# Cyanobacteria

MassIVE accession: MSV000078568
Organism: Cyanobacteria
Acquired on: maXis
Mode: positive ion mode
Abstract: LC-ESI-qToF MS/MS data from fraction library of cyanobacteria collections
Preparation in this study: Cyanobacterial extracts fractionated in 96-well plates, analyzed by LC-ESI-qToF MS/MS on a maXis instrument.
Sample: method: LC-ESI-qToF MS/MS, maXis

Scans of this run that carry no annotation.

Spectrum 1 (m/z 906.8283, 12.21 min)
158.9656	31.6,
175.0403	11.7,
226.9519	100.0,
227.9521	10.7,
268.9589	12.1,
294.9362	12.1,
362.9273	41.8,
430.9111	11.7,
431.9234	10.7,
433.2005	12.9,
452.4850	14.6,
499.8942	11.7,
538.2303	21.9,
555.2319	13.5,
566.8950	22.7,
573.4368	10.9,
581.2177	13.9,
587.2529	10.2,
631.2492	15.8,
634.8775	46.5,
703.8583	15.6,
745.0565	10.7,
770.8500	18.4,
771.8367	13.3,
838.8401	11.1,
903.5619	11.9,
904.5519	11.3,
904.7702	12.9

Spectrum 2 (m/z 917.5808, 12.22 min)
158.9691	11.6,
180.9579	11.4,
218.9207	10.4,
226.9518	42.0,
362.2045	11.9,
411.0107	15.4,
466.5304	22.6,
467.5456	20.2,
491.2494	11.6,
500.4261	11.2,
525.4827	12.8,
551.2715	26.8,
579.2631	39.2,
622.2752	23.8,
623.4299	13.8,
624.2531	16.4,
639.2785	53.5,
640.2838	11.6,
645.2698	18.8,
677.9789	27.6,
752.8823	12.4,
790.0024	23.5,
846.7643	10.9,
886.5503	12.1,
900.5771	12.8,
913.6808	12.8,
915.7867	15.9,
917.5806	100.0

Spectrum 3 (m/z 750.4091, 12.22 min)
145.1052	5.8,
158.9621	4.6,
160.9656	5.6,
226.9511	11.2,
256.0219	4.6,
373.2322	5.5,
403.2773	4.7,
430.9263	5.6,
466.2117	4.6,
466.5469	5.1,
504.3109	5.8,
505.2095	4.9,
508.5786	5.6,
557.5092	4.8,
637.2991	4.7,
656.3226	4.9,
693.3506	11.5,
694.3673	7.1,
707.1333	5.9,
709.3798	100.0,
710.3813	47.0,
711.3817	68.0,
712.3774	19.5,
729.4093	4.7,
746.8491	12.3,
747.6442	5.5,
747.8468	8.9,
748.8493	9.3

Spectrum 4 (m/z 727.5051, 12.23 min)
150.0681	4.3,
158.9660	5.2,
219.0974	4.3,
226.9519	19.6,
239.2336	5.0,
317.1976	4.6,
320.8657	4.7,
362.9270	7.6,
364.9326	4.6,
388.8389	5.5,
430.9173	5.0,
453.1650	5.4,
477.9806	5.6,
566.8829	4.7,
592.5884	4.7,
628.3984	5.3,
631.0001	5.2,
658.5217	4.8,
659.3916	4.7,
662.9616	4.8,
685.4362	100.0,
686.4368	34.1,
686.5048	15.4,
687.4431	6.5,
723.5766	7.6,
724.5306	5.0,
724.7518	5.4,
725.6425	7.2

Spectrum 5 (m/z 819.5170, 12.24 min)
97.1048	40.6,
135.1103	34.4,
142.9427	39.1,
146.9814	84.4,
182.0061	34.4,
198.9761	63.3,
199.9814	35.2,
226.9516	100.0,
261.2672	37.5,
263.1200	35.2,
319.1571	49.2,
339.9112	36.7,
441.2228	37.5,
447.9318	48.4,
463.2305	58.6,
481.2708	35.9,
487.3100	35.2,
543.2615	35.9,
617.5509	85.9,
618.5491	66.4,
639.5427	57.8,
640.5328	61.7,
641.5448	38.3,
763.5189	43.8,
764.5223	50.8,
816.5450	60.9,
817.5543	53.9,
819.5116	71.9

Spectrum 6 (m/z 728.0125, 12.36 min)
136.1159	6.1,
158.9655	7.4,
213.9118	6.6,
226.9486	7.1,
271.0088	5.5,
296.7003	7.2,
321.8571	5.7,
362.9283	5.9,
472.9166	6.1,
591.0243	5.8,
592.8107	6.9,
649.0117	6.5,
657.5411	6.8,
670.6190	5.8,
685.4321	100.0,
686.4387	67.0,
686.5364	6.2,
687.4453	6.5,
688.4512	6.6,
702.8705	7.4,
703.4387	5.7,
725.1584	6.6,
725.5004	7.4,
725.6210	9.9,
725.6575	5.7,
725.7534	5.8,
726.4236	5.7,
728.0099	24.5

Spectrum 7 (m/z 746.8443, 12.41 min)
135.0030	20.2,
180.0836	10.8,
200.9674	9.5,
217.9296	10.2,
226.9538	34.5,
268.9784	14.7,
270.9696	9.3,
301.1318	9.1,
302.2032	10.2,
337.3038	10.6,
397.2735	9.1,
411.3293	11.7,
420.8152	9.3,
430.9209	10.2,
466.5296	9.3,
494.5693	12.4,
504.3777	11.5,
548.8738	9.3,
557.0581	11.1,
605.5537	10.4,
709.3787	100.0,
710.3895	34.5,
711.3651	12.8,
743.6566	10.6,
744.1277	9.8,
744.8289	13.0,
744.9151	10.6,
746.8432	26.5

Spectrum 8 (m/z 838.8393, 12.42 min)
70.9528	6.8,
90.9815	8.7,
121.1105	7.1,
147.1213	7.4,
150.9544	6.2,
158.9622	7.0,
181.0838	6.8,
195.0010	13.2,
226.9520	100.0,
227.9551	6.4,
242.1884	6.5,
292.9661	7.1,
294.9389	13.5,
308.0011	6.8,
362.9327	23.0,
382.8741	6.8,
430.9130	26.7,
431.9161	10.2,
447.9234	6.7,
472.9172	6.4,
498.8987	20.9,
499.9145	7.0,
530.9161	6.7,
564.2599	6.4,
566.8906	37.1,
633.5623	6.4,
634.8768	7.2,
702.8625	17.6

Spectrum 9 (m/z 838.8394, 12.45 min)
158.9667	6.4,
180.0570	3.8,
194.7787	3.9,
195.0010	4.0,
219.2065	4.0,
226.9511	100.0,
227.9573	3.9,
239.2276	4.5,
240.9697	3.7,
294.9279	3.8,
362.9277	10.7,
385.3038	4.8,
395.0044	3.7,
430.9181	17.1,
461.1471	3.9,
481.0922	3.9,
498.9123	6.3,
566.8904	20.6,
567.8880	5.5,
585.4555	6.6,
634.8828	16.6,
667.4785	4.1,
697.9036	3.8,
702.7695	4.3,
702.8620	17.4,
703.3604	3.8,
770.8387	9.4,
835.6199	4.2

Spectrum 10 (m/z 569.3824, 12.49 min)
103.0131	5.4,
158.9642	38.1,
226.9498	54.7,
236.0097	5.1,
237.9611	5.0,
242.9259	4.4,
265.9551	5.2,
282.2817	5.7,
282.3179	8.9,
294.9364	12.8,
311.3066	4.5,
362.8259	4.4,
362.9267	25.4,
363.9217	8.0,
381.0384	5.1,
430.9120	35.1,
431.9266	5.1,
432.9186	4.4,
437.1551	5.7,
483.3775	4.6,
488.9982	5.3,
534.3328	5.2,
554.8859	5.9,
560.9162	5.9,
566.6140	6.0,
566.8845	4.8,
567.7945	5.9,
569.3813	100.0

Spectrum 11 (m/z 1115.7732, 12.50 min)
146.9833	6.2,
158.9659	7.4,
174.9431	5.8,
226.9518	14.1,
242.9228	5.2,
362.9410	8.8,
364.9174	5.1,
371.1642	5.2,
412.7837	5.2,
430.9131	15.2,
431.9325	4.8,
457.2539	11.1,
458.2627	9.2,
507.1329	4.8,
547.4251	5.1,
566.8909	11.0,
567.2967	5.9,
569.3793	100.0,
570.3852	38.0,
571.0757	5.0,
571.3892	5.2,
639.5466	5.0,
685.4633	5.3,
719.8423	5.0,
834.5443	6.4,
890.5963	5.7,
907.0082	6.1,
942.8157	5.5

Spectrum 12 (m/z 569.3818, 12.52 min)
58.9993	6.8,
158.9644	39.8,
160.9737	6.8,
178.1984	7.5,
226.9538	72.1,
227.9486	6.5,
233.0058	5.8,
252.8801	7.6,
254.2854	7.3,
294.9417	18.7,
359.0766	5.8,
362.9272	37.5,
363.9280	9.3,
364.9414	6.6,
369.1311	6.0,
369.2114	5.8,
379.9216	6.5,
430.9158	23.2,
432.0884	7.3,
440.1629	7.3,
473.7410	6.5,
478.5478	6.3,
498.9047	7.5,
510.5432	6.0,
566.3840	6.0,
566.6252	14.8,
566.6777	6.1,
569.3804	100.0

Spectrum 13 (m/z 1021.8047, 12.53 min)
158.9646	23.1,
226.9552	17.5,
270.9705	8.6,
362.9265	12.8,
441.2490	8.6,
458.2602	9.9,
475.4104	86.5,
476.4205	16.2,
494.5727	8.6,
498.8974	11.8,
533.8745	9.1,
567.9100	8.6,
569.3826	100.0,
570.3864	39.0,
571.3854	11.5,
572.3859	8.4,
639.5315	11.6,
640.5269	11.8,
644.8586	8.1,
816.5643	13.7,
817.5594	8.8,
819.5105	18.4,
820.5254	9.6,
822.5949	12.3,
823.5995	12.5,
887.5110	11.6,
890.5792	8.1,
891.5870	11.6
